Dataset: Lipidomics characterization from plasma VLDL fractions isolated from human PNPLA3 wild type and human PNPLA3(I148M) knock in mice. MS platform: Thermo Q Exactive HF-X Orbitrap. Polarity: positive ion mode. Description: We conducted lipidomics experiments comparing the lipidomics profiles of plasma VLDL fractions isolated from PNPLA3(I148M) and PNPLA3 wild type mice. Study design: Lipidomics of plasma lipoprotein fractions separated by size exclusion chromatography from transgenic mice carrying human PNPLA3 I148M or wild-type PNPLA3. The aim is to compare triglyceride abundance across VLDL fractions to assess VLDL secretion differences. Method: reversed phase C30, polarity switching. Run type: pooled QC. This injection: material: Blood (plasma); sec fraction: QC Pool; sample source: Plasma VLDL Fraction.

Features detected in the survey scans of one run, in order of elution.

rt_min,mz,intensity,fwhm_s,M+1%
0.23,256.086,1.8e5,4,-
0.40,201.008,1.9e5,6,-
0.91,353.936,6.1e5,50,-
0.91,355.934,2.6e5,50,-
0.99,313.996,3.7e5,6,-
0.99,272.970,2.2e5,7,-
1.01,305.157,1.1e6,6,15
1.01,327.250,1.0e6,14,-
1.01,208.154,9.1e5,8,-
1.01,269.090,7.8e5,6,-
1.01,344.228,6.7e5,8,14
1.01,254.115,5.9e5,4,-
1.01,388.254,5.5e5,6,14
1.01,283.175,5.4e5,9,-
1.01,210.079,4.3e5,5,-
1.01,371.277,4.0e5,7,19
1.01,432.280,3.9e5,7,29
1.01,244.133,3.8e5,6,-
1.01,355.282,3.7e5,15,-
1.01,349.183,3.7e5,5,-
1.01,443.334,3.4e5,8,25
1.01,399.308,3.1e5,8,-
1.01,476.307,2.4e5,8,-
1.01,275.110,2.4e5,7,-
1.01,327.201,2.0e5,11,-
1.01,218.046,2.0e5,4,-
1.01,415.303,2.0e5,8,-
1.01,393.210,1.9e5,4,-
1.01,254.079,1.9e5,8,-
1.01,291.141,1.8e5,6,-
1.01,487.360,1.8e5,9,-
1.01,206.894,1.8e5,4,-
1.01,429.319,1.7e5,11,-
1.02,256.175,9.9e5,8,9
1.02,300.202,7.4e5,12,12
1.02,226.951,6.0e5,11,-
1.02,245.100,4.8e5,7,-
1.02,457.277,1.7e5,20,-
1.04,247.115,1.7e5,10,-
1.05,212.149,8.6e5,15,10
1.05,201.073,5.7e5,7,-
1.05,255.106,3.7e5,10,-
1.05,319.066,3.4e5,5,-
1.05,259.115,2.8e5,7,-
1.05,231.084,2.5e5,8,-
1.05,217.086,2.0e5,7,-
1.05,412.209,1.8e5,8,-
1.05,328.254,1.7e5,8,-
1.05,240.145,1.7e5,17,-
1.07,201.110,1.1e6,8,8
1.07,231.120,7.3e5,11,-
1.07,245.136,6.0e5,8,-
1.07,275.146,4.1e5,7,-
1.07,257.099,3.7e5,5,-
1.07,289.162,2.7e5,6,-
1.07,240.181,2.6e5,15,-
1.07,296.170,2.6e5,6,-
1.07,341.266,1.9e5,12,-
1.08,259.151,7.5e5,10,-
1.08,209.201,7.4e5,8,-
1.08,229.105,4.3e5,10,-
1.08,209.101,3.3e5,14,-
1.08,303.178,3.1e5,8,-
1.08,267.120,2.6e5,12,-
1.08,241.105,2.1e5,8,-
1.08,273.131,1.8e5,13,-
1.08,241.069,1.7e5,9,-
1.10,236.113,4.3e5,11,-
1.10,251.125,3.3e5,13,-
1.10,284.149,1.8e5,6,-
1.13,317.173,2.2e5,10,-
1.13,263.125,2.0e5,14,-
1.13,303.118,2.0e5,24,-
1.15,285.131,8.0e5,12,-
1.15,265.141,4.0e5,9,-
1.15,317.193,3.8e5,9,-
1.15,255.120,3.1e5,7,-
1.15,249.170,3.1e5,13,-
1.15,237.170,3.1e5,13,-
1.15,325.162,2.6e5,12,-
1.15,216.159,2.6e5,12,-
1.15,375.235,2.1e5,7,-
1.15,250.165,2.1e5,9,-
1.15,425.287,2.1e5,21,-
1.15,296.207,2.0e5,11,-
1.15,235.130,2.0e5,13,-
1.15,225.110,2.0e5,11,-
1.15,288.186,1.9e5,8,-
1.16,269.136,9.1e5,8,-
1.16,301.162,4.2e5,10,-
1.16,238.165,2.5e5,12,-
1.16,295.211,2.2e5,10,-
1.16,221.139,1.9e5,14,-
1.16,359.204,1.8e5,9,-
1.16,212.164,1.7e5,13,-
1.18,252.180,9.2e5,10,-
1.18,329.193,6.8e5,11,-
1.18,243.157,6.3e5,9,-
1.18,267.157,4.6e5,11,-
1.18,232.154,4.2e5,10,-
1.18,340.136,4.1e5,9,-
1.18,382.279,3.8e5,11,-
1.18,259.094,3.7e5,10,-
1.18,295.152,3.4e5,19,-
1.18,283.152,3.0e5,12,-
1.18,313.162,3.0e5,11,-
1.18,222.147,2.9e5,10,-
1.18,428.322,2.8e5,10,-
1.18,311.146,2.7e5,11,-
1.18,271.115,2.7e5,10,-
1.18,242.175,2.6e5,13,-
1.18,287.146,2.6e5,13,-
1.18,260.201,2.5e5,12,-
1.18,258.170,2.4e5,9,-
1.18,279.157,2.4e5,12,-
1.18,253.141,2.3e5,13,-
1.18,256.154,2.3e5,15,-
1.18,297.131,2.3e5,10,-
1.18,329.157,2.2e5,11,-
1.18,244.154,2.2e5,14,-
1.18,279.180,2.0e5,11,-
1.18,307.151,1.9e5,12,-
1.18,370.280,1.8e5,9,-
1.18,414.306,1.8e5,9,-
1.18,227.175,1.7e5,22,-
1.19,203.091,8.2e5,9,-
1.19,210.170,7.9e5,12,-
1.19,315.084,7.8e5,9,17
1.19,247.154,6.5e5,10,15
1.19,216.196,6.3e5,8,-
1.19,310.222,5.8e5,10,-
1.19,230.175,5.5e5,10,-
1.19,268.212,5.1e5,11,-
1.19,309.167,5.0e5,11,-
1.19,324.238,4.7e5,12,-
1.19,238.201,4.0e5,10,-
1.19,236.162,3.5e5,9,-
1.19,225.149,3.2e5,10,-
1.19,301.198,3.1e5,8,-
1.19,321.166,3.0e5,8,-
1.19,387.235,2.7e5,10,-
1.19,281.136,2.7e5,15,-
1.19,293.172,2.7e5,11,-
1.19,258.206,2.6e5,11,-
1.19,354.248,2.5e5,10,-
1.19,246.170,2.3e5,13,-
1.19,311.183,2.2e5,17,-
1.19,263.149,2.1e5,11,-
1.19,337.198,2.0e5,10,-
1.19,272.185,2.0e5,14,-
1.19,286.201,1.9e5,11,-
1.19,361.198,1.9e5,11,-
1.19,263.162,1.8e5,13,-
1.19,237.148,1.7e5,11,-
1.19,327.178,1.7e5,15,-
1.19,227.126,1.7e5,12,-
1.19,260.186,1.7e5,16,-
1.21,257.172,1.0e6,8,-
1.21,345.224,1.0e6,9,17
1.21,244.191,9.4e5,11,17
1.21,252.217,9.3e5,9,-
1.21,254.136,7.8e5,10,-
1.21,214.180,6.3e5,11,-
1.21,365.192,6.2e5,9,-
1.21,293.196,5.6e5,10,-
1.21,296.243,5.0e5,9,-
1.21,280.176,4.5e5,9,-
1.21,266.196,4.4e5,13,-
1.21,279.217,4.4e5,9,-
1.21,285.167,3.9e5,12,-
1.21,280.212,3.7e5,14,-
1.21,223.169,3.3e5,10,-
1.21,575.231,3.1e5,7,-
1.21,269.173,2.8e5,14,-
1.21,281.173,2.8e5,11,-
1.21,486.363,2.5e5,8,-
1.21,373.220,2.4e5,9,-
1.21,297.167,2.3e5,13,-
1.21,256.191,2.2e5,20,-
1.21,239.164,2.1e5,11,-
1.21,213.147,2.1e5,15,-
1.21,241.179,2.0e5,14,-
1.21,302.196,2.0e5,14,-
1.21,291.157,1.9e5,10,-
1.21,472.348,1.9e5,9,-
1.21,284.185,1.9e5,10,-
1.21,292.212,1.7e5,9,-
1.22,250.178,1.0e6,11,-
1.22,447.293,9.1e5,10,24
1.22,239.128,8.2e5,11,-
1.22,264.180,6.7e5,9,-
1.22,403.267,4.2e5,8,-
1.22,425.311,4.1e5,9,-
1.22,266.173,4.0e5,10,-
1.22,318.191,3.8e5,10,-
1.22,221.175,3.5e5,9,-
1.22,498.364,3.3e5,9,-
1.22,336.202,2.9e5,7,-
1.22,292.175,2.8e5,9,-
1.22,350.181,2.8e5,8,-
